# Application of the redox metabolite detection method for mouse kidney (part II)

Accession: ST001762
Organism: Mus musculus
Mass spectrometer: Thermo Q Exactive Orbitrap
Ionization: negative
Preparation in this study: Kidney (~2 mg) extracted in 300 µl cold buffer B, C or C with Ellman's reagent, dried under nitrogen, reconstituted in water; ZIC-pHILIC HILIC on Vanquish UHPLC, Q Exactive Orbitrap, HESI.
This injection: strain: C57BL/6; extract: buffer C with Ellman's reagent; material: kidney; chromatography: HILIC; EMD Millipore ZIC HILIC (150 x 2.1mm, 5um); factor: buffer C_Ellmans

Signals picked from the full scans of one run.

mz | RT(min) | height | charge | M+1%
134.047 | 7.38 | 1.3e5 | - | -
227.045 | 7.38 | 1.3e5 | 2 | 22
215.012 | 7.38 | 9.2e4 | - | -
144.975 | 7.40 | 2.1e5 | - | -
367.988 | 7.40 | 2.0e5 | 1 | 24
120.070 | 7.40 | 1.6e5 | - | -
459.906 | 7.40 | 8.4e4 | - | -
166.023 | 7.40 | 7.1e4 | - | -
212.024 | 7.40 | 6.6e4 | - | -
432.085 | 7.40 | 6.5e4 | - | -
155.000 | 7.43 | 2.3e5 | - | -
157.087 | 7.43 | 2.1e5 | - | -
302.136 | 7.43 | 2.1e5 | - | -
204.030 | 7.43 | 1.8e5 | - | -
556.064 | 7.43 | 1.8e5 | 1 | 20
155.993 | 7.43 | 1.5e5 | - | -
149.046 | 7.43 | 1.4e5 | - | -
177.033 | 7.43 | 1.2e5 | - | -
357.069 | 7.43 | 1.2e5 | - | -
195.571 | 7.43 | 1.1e5 | - | -
197.996 | 7.43 | 8.5e4 | - | -
250.984 | 7.43 | 7.3e4 | - | -
341.975 | 7.45 | 7.0e5 | 1 | 13
330.047 | 7.45 | 2.2e5 | - | -
103.999 | 7.45 | 2.1e5 | - | -
323.102 | 7.45 | 1.3e5 | - | -
576.051 | 7.45 | 1.3e5 | 1 | 32
398.058 | 7.45 | 1.2e5 | - | -
586.097 | 7.45 | 9.6e4 | - | -
151.061 | 7.47 | 7.4e5 | - | -
96.977 | 7.47 | 3.0e5 | - | -
177.092 | 7.47 | 2.6e5 | - | -
88.040 | 7.47 | 2.6e5 | - | -
131.046 | 7.47 | 1.7e5 | - | -
202.049 | 7.47 | 1.2e5 | - | -
292.544 | 7.47 | 8.7e4 | - | -
217.108 | 7.47 | 7.2e4 | - | -
155.071 | 7.47 | 6.9e4 | - | -
393.073 | 7.49 | 9.1e4 | - | -
277.527 | 7.49 | 8.2e4 | - | -
151.997 | 7.50 | 4.2e5 | - | -
382.063 | 7.50 | 4.0e5 | - | -
233.030 | 7.50 | 9.7e4 | - | -
294.009 | 7.50 | 8.8e4 | - | -
267.108 | 7.50 | 6.5e4 | - | -
190.094 | 7.52 | 4.2e5 | - | -
78.919 | 7.52 | 1.7e5 | - | -
185.082 | 7.52 | 1.4e5 | - | -
187.109 | 7.52 | 1.1e5 | - | -
351.074 | 7.52 | 8.6e4 | - | -
283.068 | 7.55 | 5.1e5 | - | -
80.917 | 7.55 | 2.3e5 | - | -
364.053 | 7.55 | 2.1e5 | - | -
259.130 | 7.55 | 7.4e4 | - | -
257.961 | 7.55 | 6.9e4 | - | -
403.061 | 7.57 | 3.6e5 | 1 | 16
341.833 | 7.57 | 2.7e5 | 1 | 9
426.938 | 7.57 | 1.4e5 | - | -
271.949 | 7.57 | 1.2e5 | - | -
169.850 | 7.57 | 9.5e4 | - | -
196.029 | 7.57 | 7.8e4 | - | -
371.987 | 7.57 | 6.8e4 | - | -
381.031 | 7.59 | 1.4e5 | - | -
381.079 | 7.59 | 1.0e5 | 1 | 7
305.000 | 7.59 | 8.6e4 | - | -
339.835 | 7.60 | 1.8e5 | 1 | 5
325.998 | 7.60 | 1.6e5 | - | -
141.092 | 7.60 | 1.2e5 | - | -
98.490 | 7.60 | 1.2e5 | - | -
191.989 | 7.60 | 1.0e5 | - | -
167.852 | 7.60 | 8.6e4 | - | -
303.036 | 7.60 | 8.3e4 | - | -
326.983 | 7.60 | 8.1e4 | - | -
396.998 | 7.60 | 7.5e4 | - | -
616.088 | 7.60 | 7.3e4 | - | -
74.994 | 7.60 | 7.2e4 | - | -
151.997 | 7.62 | 5.0e5 | - | -
80.917 | 7.62 | 3.2e5 | - | -
281.955 | 7.62 | 1.8e5 | - | -
254.933 | 7.62 | 1.1e5 | - | -
383.066 | 7.62 | 7.5e4 | - | -
404.045 | 7.62 | 6.8e4 | 1 | 38
78.919 | 7.65 | 2.9e5 | - | -
123.902 | 7.65 | 2.3e5 | - | -
283.953 | 7.65 | 1.7e5 | - | -
189.052 | 7.65 | 1.6e5 | - | -
273.947 | 7.65 | 1.5e5 | - | -
142.917 | 7.65 | 1.3e5 | - | -
140.919 | 7.65 | 1.3e5 | - | -
269.962 | 7.65 | 1.2e5 | - | -
380.986 | 7.65 | 1.2e5 | - | -
609.020 | 7.65 | 1.1e5 | - | -
347.135 | 7.65 | 9.5e4 | - | -
119.050 | 7.65 | 8.7e4 | - | -
201.041 | 7.65 | 8.1e4 | - | -
224.083 | 7.65 | 8.0e4 | - | -
300.009 | 7.65 | 7.3e4 | - | -
204.015 | 7.65 | 6.8e4 | - | -
395.995 | 7.67 | 5.1e5 | - | -
235.170 | 7.67 | 1.5e5 | - | -
271.960 | 7.67 | 1.4e5 | - | -
386.035 | 7.67 | 1.1e5 | - | -
86.025 | 7.67 | 1.1e5 | - | -
417.977 | 7.67 | 9.8e4 | - | -
453.938 | 7.67 | 8.9e4 | - | -
455.936 | 7.67 | 8.8e4 | - | -
302.007 | 7.67 | 8.7e4 | - | -
144.006 | 7.67 | 8.3e4 | - | -
252.935 | 7.67 | 7.5e4 | - | -
566.040 | 7.67 | 7.4e4 | - | -
249.034 | 7.70 | 3.0e5 | - | -
295.885 | 7.70 | 3.0e5 | 1 | 3
376.018 | 7.70 | 1.2e5 | - | -
359.024 | 7.70 | 1.2e5 | - | -
86.000 | 7.70 | 1.0e5 | - | -
192.040 | 7.70 | 9.4e4 | - | -
125.900 | 7.70 | 9.1e4 | - | -
166.023 | 7.70 | 6.7e4 | - | -
96.970 | 7.72 | 8.7e5 | - | -
88.004 | 7.72 | 6.6e5 | - | -
265.011 | 7.72 | 3.8e5 | - | -
131.018 | 7.72 | 2.3e5 | - | -
285.017 | 7.72 | 2.0e5 | - | -
186.503 | 7.72 | 1.3e5 | - | -
277.086 | 7.72 | 9.8e4 | - | -
377.059 | 7.72 | 9.7e4 | - | -
542.040 | 7.72 | 9.5e4 | - | -
240.051 | 7.72 | 9.3e4 | - | -
141.067 | 7.72 | 9.3e4 | - | -
118.015 | 7.72 | 7.0e4 | - | -
344.976 | 7.75 | 1.8e5 | 1 | 23
175.013 | 7.75 | 9.8e4 | - | -
357.033 | 7.75 | 7.9e4 | - | -
376.008 | 7.77 | 7.0e5 | - | -
163.017 | 7.77 | 2.7e5 | - | -
247.994 | 7.77 | 2.5e5 | 1 | 12
376.050 | 7.77 | 2.0e5 | - | -
182.028 | 7.77 | 1.4e5 | - | -
185.007 | 7.77 | 1.2e5 | - | -
113.024 | 7.77 | 1.1e5 | - | -
175.061 | 7.77 | 1.1e5 | - | -
248.945 | 7.77 | 7.6e4 | - | -
226.939 | 7.77 | 7.5e4 | - | -
98.025 | 7.77 | 6.9e4 | - | -
362.042 | 7.79 | 1.3e5 | - | -
359.049 | 7.80 | 5.1e5 | 1 | 13
256.059 | 7.80 | 1.8e5 | - | -
287.052 | 7.80 | 1.5e5 | - | -
362.054 | 7.80 | 1.3e5 | - | -
244.023 | 7.80 | 1.2e5 | - | -
345.027 | 7.80 | 1.2e5 | - | -
125.900 | 7.80 | 9.7e4 | - | -
351.141 | 7.80 | 9.5e4 | - | -
229.976 | 7.80 | 8.8e4 | - | -
560.028 | 7.80 | 8.1e4 | - | -
127.002 | 7.80 | 7.4e4 | - | -
224.940 | 7.80 | 6.8e4 | - | -
564.024 | 7.80 | 6.7e4 | - | -
332.057 | 7.82 | 3.4e5 | 1 | 23
284.025 | 7.82 | 2.5e5 | - | -
366.062 | 7.82 | 1.5e5 | - | -
222.981 | 7.82 | 1.2e5 | - | -
231.023 | 7.82 | 1.0e5 | - | -
381.049 | 7.82 | 1.0e5 | - | -
374.059 | 7.82 | 8.3e4 | - | -
377.034 | 7.82 | 7.8e4 | 1 | 37
157.051 | 7.82 | 7.4e4 | - | -
349.039 | 7.85 | 4.9e5 | 1 | 10
132.868 | 7.85 | 3.6e5 | - | -
220.983 | 7.85 | 3.1e5 | - | -
168.024 | 7.85 | 3.0e5 | - | -
384.116 | 7.85 | 2.3e5 | - | -
163.031 | 7.85 | 1.9e5 | - | -
362.987 | 7.85 | 1.7e5 | 1 | 17
535.117 | 7.85 | 1.5e5 | 1 | 24
266.002 | 7.85 | 1.3e5 | - | -
370.103 | 7.85 | 8.3e4 | - | -
226.012 | 7.87 | 5.9e5 | - | -
336.046 | 7.87 | 4.2e5 | - | -
163.018 | 7.87 | 3.6e5 | - | -
160.991 | 7.87 | 3.5e5 | - | -
136.863 | 7.87 | 1.2e5 | - | -
354.068 | 7.87 | 1.2e5 | - | -
409.100 | 7.87 | 7.4e4 | - | -
372.079 | 7.87 | 7.2e4 | - | -
351.055 | 7.87 | 6.9e4 | - | -
228.000 | 7.90 | 6.5e5 | - | -
369.099 | 7.90 | 4.1e5 | - | -
266.999 | 7.90 | 3.8e5 | - | -
134.865 | 7.90 | 2.4e5 | - | -
353.036 | 7.90 | 2.2e5 | - | -
373.063 | 7.90 | 1.9e5 | - | -
400.110 | 7.90 | 1.3e5 | - | -
288.145 | 7.90 | 1.2e5 | - | -
198.986 | 7.90 | 1.2e5 | - | -
168.018 | 7.90 | 1.1e5 | - | -
557.100 | 7.90 | 7.2e4 | - | -
382.966 | 7.90 | 6.8e4 | - | -
142.999 | 7.92 | 6.5e5 | - | -
324.130 | 7.92 | 2.4e5 | 1 | 15
